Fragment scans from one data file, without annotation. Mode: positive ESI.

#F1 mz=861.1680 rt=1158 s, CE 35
strong (>30%): 841.679 841.430 841.929 841.180 842.179
medium (5-30%): 842.429
weak (<5%): 842.680

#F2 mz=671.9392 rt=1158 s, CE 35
strong (>30%): 228.134 626.714 626.914 626.514 627.115 627.315
medium (5-30%): 648.923 661.084 648.723 632.328 661.334 660.834 649.123 632.579 661.585 632.077 649.323 229.138 611.582 489.234 627.515 632.829 627.717 648.521 611.331 604.261 661.836 369.286

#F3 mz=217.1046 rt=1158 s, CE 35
strong (>30%): 198.112 176.972 200.128 126.091 208.014 194.982
medium (5-30%): 199.114 80.948 199.148 200.092 171.117 189.127 189.091 155.070 189.102 157.101 174.091 199.988 200.070 190.003 175.112 133.101 84.081 175.075 147.117 170.117 190.086 161.132

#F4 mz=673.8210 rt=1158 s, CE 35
strong (>30%): 476.709 467.224 368.155 389.215 664.815 477.210 417.210
medium (5-30%): 467.704 350.145 665.317 367.233 650.818 561.762 571.284 395.228 390.137 651.319 418.211 449.213 399.672 468.228 390.218 271.102 562.264 369.158 563.281 477.708 468.202

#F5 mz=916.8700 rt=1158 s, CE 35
strong (>30%): 853.316 854.318 830.283 898.415
medium (5-30%): 789.318 683.214 785.331 767.321 899.419 803.342 885.371 884.870 825.333 654.236 585.214 880.404 831.283 895.333 834.347 834.848 808.832 768.323 790.321 536.179 809.333 786.334 714.294 855.318

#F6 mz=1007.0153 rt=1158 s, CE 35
strong (>30%): 808.879 809.379 809.880
medium (5-30%): 876.450 875.949 731.841 677.812 732.343 876.951 678.314 842.394 894.432 959.556 893.930 861.952 464.214 862.451
weak (<5%): 799.873 792.343 843.398 663.815 810.381 865.420 800.374 418.208 732.844 894.934 960.559

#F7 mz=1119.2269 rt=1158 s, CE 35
strong (>30%): 1043.854 1044.186 1043.520 1044.520
medium (5-30%): 1022.521 1022.855 1044.853 967.805 968.138 1022.186 1023.189 967.471 1098.230 1098.564 968.472 1098.898 1038.182 1037.849 1043.184 1097.896 946.472 1023.522
weak (<5%): 1038.516 1080.867 1081.200 946.806 1000.494 1080.535

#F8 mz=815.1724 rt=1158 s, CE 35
strong (>30%): 577.275 577.776 527.741 263.139
medium (5-30%): 578.278 792.343 528.242 464.214 764.925 765.425 705.336 731.842 778.656 732.343 807.468 634.298 778.907 736.414 421.700 793.346 778.405 779.158 736.915 765.927 749.891 807.969 528.743 518.736

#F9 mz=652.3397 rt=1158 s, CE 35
strong (>30%): 539.588 539.922 540.256
medium (5-30%): 577.275 488.230 488.564 577.777 540.591 488.899 464.214 578.277
weak (<5%): 548.647 548.313 538.649 599.673 263.138 510.619 540.924 533.585 600.006 599.337 458.247 538.983 547.980 533.919 489.233 482.228 510.285

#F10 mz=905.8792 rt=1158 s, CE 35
strong (>30%): 730.287 661.232 808.301 803.342 785.331 731.290 767.321 514.198
medium (5-30%): 880.405 877.322 662.235 809.302 831.335 878.314 603.225 713.263 690.258 804.345 712.276 585.215 567.224 654.237 786.334 510.202 768.323 672.247 827.379 881.407

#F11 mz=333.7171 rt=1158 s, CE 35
strong (>30%): 325.204
medium (5-30%): 191.081 221.138 325.705 315.134 216.101 147.101 243.151 199.124 103.074 133.085 177.111 265.164 215.117
weak (<5%): 231.112 311.703 192.084 190.085 316.137 174.090 233.128 309.191 237.161 287.176 198.075 217.105 188.070 165.111

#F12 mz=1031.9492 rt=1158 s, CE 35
strong (>30%): 664.257 665.260
medium (5-30%): 457.266 998.531 998.364 928.425 998.698 344.182 777.340 998.197 998.865 647.231 813.398 929.427 458.269 532.204
weak (<5%): 429.271 646.246 472.167 385.135 778.344 666.262 999.029 924.377 814.401 966.421 965.922 504.209

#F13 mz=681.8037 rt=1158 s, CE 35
strong (>30%): 604.268 672.798 673.299 604.770 613.273 613.775
medium (5-30%): 350.144 448.693 368.155 605.270 673.800 484.692 614.276 467.223 498.228 475.686 663.793
weak (<5%): 569.745 664.294 546.755 649.402 351.147 476.187 568.276 485.193 555.762 595.263 449.191

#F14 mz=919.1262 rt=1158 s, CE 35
strong (>30%): 764.380 796.904 797.406 679.337 862.439 322.187 764.882 785.742 853.447 853.949 650.817 782.907 580.272 707.839 862.773 786.076 862.104 785.408 807.399 451.230 783.409 864.922 864.421 651.319 708.340 683.299 765.386 902.454

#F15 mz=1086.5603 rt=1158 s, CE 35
strong (>30%): 1053.571 999.517 1053.069 999.851 990.186 1054.071 999.183 990.519 899.477 989.851 953.831 1000.185 899.143 954.165 899.810 990.853
medium (5-30%): 953.496 842.390 821.466 954.499 875.798 1054.580 944.499 900.144 821.967 984.518 875.464 944.834

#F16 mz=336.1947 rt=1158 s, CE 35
strong (>30%): 210.115 239.136 232.129 217.123 254.142 188.102 195.110 133.085 261.150 103.074 147.100 314.182
medium (5-30%): 173.097 166.089 276.155 292.168 177.111 144.076 151.083 283.163 301.146 326.709 221.138 187.093 309.190 314.683
weak (<5%): 263.057 293.068

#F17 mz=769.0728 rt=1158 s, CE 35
strong (>30%): 753.917 754.418 680.383 580.325 680.884 671.324 561.299 580.826 757.394
medium (5-30%): 754.919 636.867 712.704 660.367 712.370 558.240 551.814 508.298 637.368 713.039 757.728 709.861 706.700 620.340 672.324 706.367 710.362 552.315 748.398

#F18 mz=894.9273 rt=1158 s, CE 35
strong (>30%): 869.167 868.917 869.417 869.669 868.667 836.907 836.657 864.413
medium (5-30%): 864.664 869.916 837.156 837.407 864.915 865.165 417.162 288.120 852.747 853.415 832.154 820.406 859.086 345.139 841.663 836.407 532.188 841.154 859.914 585.217

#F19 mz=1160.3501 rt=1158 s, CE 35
strong (>30%): 1053.566 968.474 1053.816 1015.511 1136.096 1053.317 1088.564 1119.087 1015.009 1131.585 1118.585 1088.063 1136.595 1054.067 1135.600 1131.833 1119.590 1110.575 1110.076 1127.088 1012.216 1012.552 1016.011 1006.505 988.996 1053.064 1131.338 988.493

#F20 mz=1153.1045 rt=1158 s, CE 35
strong (>30%): 987.042 986.541 561.296 774.409 987.544 1101.086 1015.580 1102.623 887.495 978.036 946.451 1100.585 1101.586
medium (5-30%): 977.536 1128.558 978.536 660.365 826.514 671.323 1103.625 1033.483 775.411 562.299 1026.632 1004.033 1003.533 799.383 874.989

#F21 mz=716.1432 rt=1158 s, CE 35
strong (>30%): 695.535 695.735 695.335 695.135 669.526 695.936 669.926
medium (5-30%): 669.727 691.932 288.119 692.132 692.331 669.325 345.140 691.733 689.737 417.162 690.336 363.151 670.128 689.938 328.115 665.925 688.529 691.530 532.190 258.109 235.092

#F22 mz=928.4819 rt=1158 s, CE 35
strong (>30%): 838.729 903.479 905.467 499.178 481.168 839.062 843.052 838.390 594.252 905.662 903.731 843.253 902.064 901.865 842.852 905.271 862.406 880.267 811.359 864.708 796.077 902.877 910.135 909.467 903.073 393.250 522.292 909.805

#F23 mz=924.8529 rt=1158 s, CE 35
strong (>30%): 892.854 893.354 893.854 860.854
medium (5-30%): 861.355 883.848 884.349 884.848 861.857 842.831 842.330 851.846 810.331 819.339 828.332
weak (<5%): 852.347 796.333 810.832 828.833 627.263 851.341 818.843 784.816 843.332 796.834 819.837 785.319 894.355

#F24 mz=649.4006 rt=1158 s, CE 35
strong (>30%): 605.374 309.189 353.215 561.347 265.162 397.241 221.136 441.268 591.960 517.320
medium (5-30%): 385.242 429.268 473.294 485.294 592.295 341.215 606.375 529.321 616.253 367.231 297.188 323.205 599.248 562.351 411.257 267.178 311.204 591.626

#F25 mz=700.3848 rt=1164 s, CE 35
strong (>30%): 689.039 688.707 689.372 562.801 603.346
medium (5-30%): 498.280 563.302 575.354 683.368 553.795 689.707 498.781 683.034 627.322 688.377 646.023 228.171 604.349 462.271 686.421 682.704 362.168 248.124 683.864 661.351 344.156 563.805 662.388

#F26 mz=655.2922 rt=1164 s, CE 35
strong (>30%): 538.181
medium (5-30%): 520.170 463.197 539.184 409.138 637.248 627.288 521.174
weak (<5%): 334.155 502.160 464.199 638.249 374.101 492.220 563.807 540.180 563.306 443.203 306.160 410.141 446.171 263.070 623.293 294.111 628.291 609.278 391.128 421.182

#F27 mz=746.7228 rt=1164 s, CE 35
strong (>30%): 675.679 675.346 676.013
medium (5-30%): 676.347 631.647 631.981 676.682
weak (<5%): 703.357 632.315 669.676 697.355 703.693 669.342 703.023 697.021 697.688 670.010 371.240 527.330 704.029 632.650 733.195 390.187 243.134 701.481 272.172 709.362 718.360

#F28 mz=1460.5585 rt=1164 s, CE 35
strong (>30%): 1362.581 1074.437 874.358 945.396 1363.583
medium (5-30%): 1344.576 1188.478 1172.415 1056.427 1075.439 856.349 1131.458 1245.501 1107.496 927.386 761.274 921.433 749.382 1176.516 946.398 972.332 875.363 1043.373 1343.479 1345.564 1286.452 1227.488 743.264

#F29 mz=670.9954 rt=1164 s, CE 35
strong (>30%): 539.588 539.922 540.256
medium (5-30%): 395.228 367.233 540.590 577.275
weak (<5%): 396.231 368.237 464.214 577.775 549.303 527.740

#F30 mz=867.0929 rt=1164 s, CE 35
strong (>30%): 726.372 769.386 812.401 726.038 769.052 812.734 769.721 726.706 693.349 812.066 693.015
medium (5-30%): 424.171 693.683 770.054 813.069 277.117 651.297 671.354 806.728 806.396 717.041 358.160 406.160 727.039 853.447 523.240 763.380 763.713

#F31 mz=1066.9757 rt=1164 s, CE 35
strong (>30%): 751.289 752.291
medium (5-30%): 864.373 457.265 927.442 865.376 753.294
weak (<5%): 733.279 734.266 646.247 928.445 344.181 812.415 471.183 532.203 629.220 458.268 385.135 995.415 866.379 429.270 725.383 735.268 716.253

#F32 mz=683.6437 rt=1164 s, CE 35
strong (>30%): 604.268 263.138 604.770 448.694
medium (5-30%): 634.621 634.955 552.234 552.570 449.195 605.271 527.740 668.642 635.291 672.798 668.308 552.905 580.262 634.298 412.701 264.141 577.274 673.299 498.228 528.241 367.233 596.267 421.700 668.977

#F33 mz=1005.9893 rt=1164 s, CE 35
strong (>30%): 809.381 808.885 809.878 731.845
medium (5-30%): 1005.995 732.344 677.815 875.428 874.927 678.315 464.215 792.346 842.398 418.210 663.817 732.845 875.929 563.286 861.430 860.929 664.319 843.401 446.205
weak (<5%): 678.816 793.349 600.777 775.366 799.878

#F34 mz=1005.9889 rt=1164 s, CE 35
strong (>30%): 1006.001
medium (5-30%): 809.383 808.885 809.882
weak (<5%): 875.429 874.928 731.845 732.346 875.930 677.816 464.215 678.317 732.847 418.210 861.433 842.398 860.931 563.287 663.818 792.347 664.319 997.497 678.818 400.199 861.933 446.205 843.401 810.383

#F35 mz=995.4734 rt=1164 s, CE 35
strong (>30%): 969.156 969.488 968.823 969.821
medium (5-30%): 970.154
weak (<5%): 811.363 811.865

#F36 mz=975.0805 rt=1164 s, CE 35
strong (>30%): 959.490 959.689 959.292 959.888 960.087
medium (5-30%): 959.095 960.286
weak (<5%): 960.484

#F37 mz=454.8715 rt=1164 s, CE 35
strong (>30%): 448.695 412.702 413.204 449.197
medium (5-30%): 368.156 448.868 156.076 413.705 350.145 439.536 439.870
weak (<5%): 380.166 399.694 369.159 271.103 427.201 414.205 440.207 332.134 400.193 253.092 351.149 426.700 439.689 427.162 449.697 434.203

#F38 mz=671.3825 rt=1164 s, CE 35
strong (>30%): 671.382

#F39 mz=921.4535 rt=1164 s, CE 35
strong (>30%): 831.404 831.737 831.070 781.720 855.083 832.071 781.386 855.417 782.053 854.748
medium (5-30%): 805.399 855.750 805.065 805.732 825.394 825.730 782.388 872.105 872.438 826.063 849.410 832.405 849.075 806.067 871.771 526.233 744.709 826.395

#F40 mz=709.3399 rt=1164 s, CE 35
strong (>30%): 700.334 512.228 664.816 538.261 700.835 650.818 665.317 512.730
medium (5-30%): 673.820 439.193 651.319 417.210 389.215 503.223 674.325 367.233 421.183 665.817 701.336 539.264 461.174 227.113 467.704 597.281 503.724 571.284 651.820 435.191

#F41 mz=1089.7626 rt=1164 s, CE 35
strong (>30%): 899.842 900.175 899.509 1086.769 1086.969 1086.569 1061.167 1057.564 1060.967 1061.366 1087.169 900.509 1057.764 1057.364 1061.563 1086.370 1060.766
medium (5-30%): 1057.963 1052.564 1052.363 1061.762 999.553 1087.369 1048.961 1065.563 1064.766 1065.165 1064.963

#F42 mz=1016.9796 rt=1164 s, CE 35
strong (>30%): 886.414 885.913 871.916 872.417 880.416 735.852 886.915 817.383 820.369 819.868 736.353 842.393 817.885 872.917
medium (5-30%): 881.420 700.333 820.868 843.396 803.386 688.802 818.386 700.834 979.486 803.888 736.854 664.814 689.303 877.409

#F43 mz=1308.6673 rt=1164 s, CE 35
strong (>30%): 1224.115 1223.615 1224.617
medium (5-30%): 1225.119 1208.701 1215.104 1215.604
weak (<5%): 1209.704 1216.107 911.532 1125.445 1010.419 1214.610 1126.443 782.489 912.533

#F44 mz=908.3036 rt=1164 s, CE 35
strong (>30%): 895.136 894.971 895.301 894.806 895.467 884.472 887.471 887.306 884.305 887.637 884.635 892.135 892.300 887.802 887.140 891.969 895.633
medium (5-30%): 884.803 884.142 892.466 887.968 899.837 894.638 888.134 891.805 899.503 881.470 884.967

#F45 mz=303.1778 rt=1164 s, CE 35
strong (>30%): 243.159 285.123 280.867 257.100
medium (5-30%): 285.096 106.065 256.096 255.135 244.162 246.068 284.092 123.117 275.009 285.221 185.115 285.182 284.112 303.177 286.128 180.102 272.094 203.070 273.146 256.116 141.127 286.274 267.211 221.103

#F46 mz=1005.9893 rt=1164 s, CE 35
strong (>30%): 809.380 808.879 809.880 731.842
medium (5-30%): 732.343 677.813 875.425 678.314 874.924 464.214 842.395 792.343 663.816 732.844 418.208 875.926 861.427 860.926 563.285 664.317 678.815 810.381 843.398 799.874 446.203
weak (<5%): 775.363 800.375 793.346

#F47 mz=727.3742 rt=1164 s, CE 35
strong (>30%): 656.343 656.009 656.677
medium (5-30%): 689.368 689.032 657.012 333.177 593.819 442.194 689.701 650.339 703.694 627.333 575.303 704.031 594.320 676.351 683.359 626.998 688.313 650.005 626.314 573.289 462.220 650.673 690.034 704.364 682.857

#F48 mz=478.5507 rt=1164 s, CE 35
strong (>30%): 448.695 449.198 448.868 472.547
medium (5-30%): 439.536 439.194 439.871 454.871 472.881 449.698 455.205 421.183 440.201 442.864 449.537 443.199 412.703
weak (<5%): 443.533 227.114 455.540 422.185 434.205 413.204 450.200 350.146 466.543 403.845 437.186

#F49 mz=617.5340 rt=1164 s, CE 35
strong (>30%): 585.116 584.915 585.316 584.715
medium (5-30%): 585.517 570.707 570.909 609.220 359.240 570.508 600.319
weak (<5%): 585.720 571.109 599.318 585.919 585.714 178.228 571.310

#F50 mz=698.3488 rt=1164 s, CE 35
strong (>30%): 501.238 501.738
medium (5-30%): 439.193 395.228 502.240 367.233 424.200
weak (<5%): 563.282 538.261 549.303 440.196 464.213 586.291 424.701 492.232 396.231 421.182 368.237 586.792 564.285

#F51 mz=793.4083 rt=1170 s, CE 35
strong (>30%): 717.057 716.724 763.926 717.391 764.427 514.177
medium (5-30%): 717.725 764.928 622.685 515.180 622.355 646.364 646.030 711.053 623.019 765.429
weak (<5%): 711.386 710.721 284.123 718.059 646.699 724.314 496.167 425.130 443.140 665.865 755.405 711.719
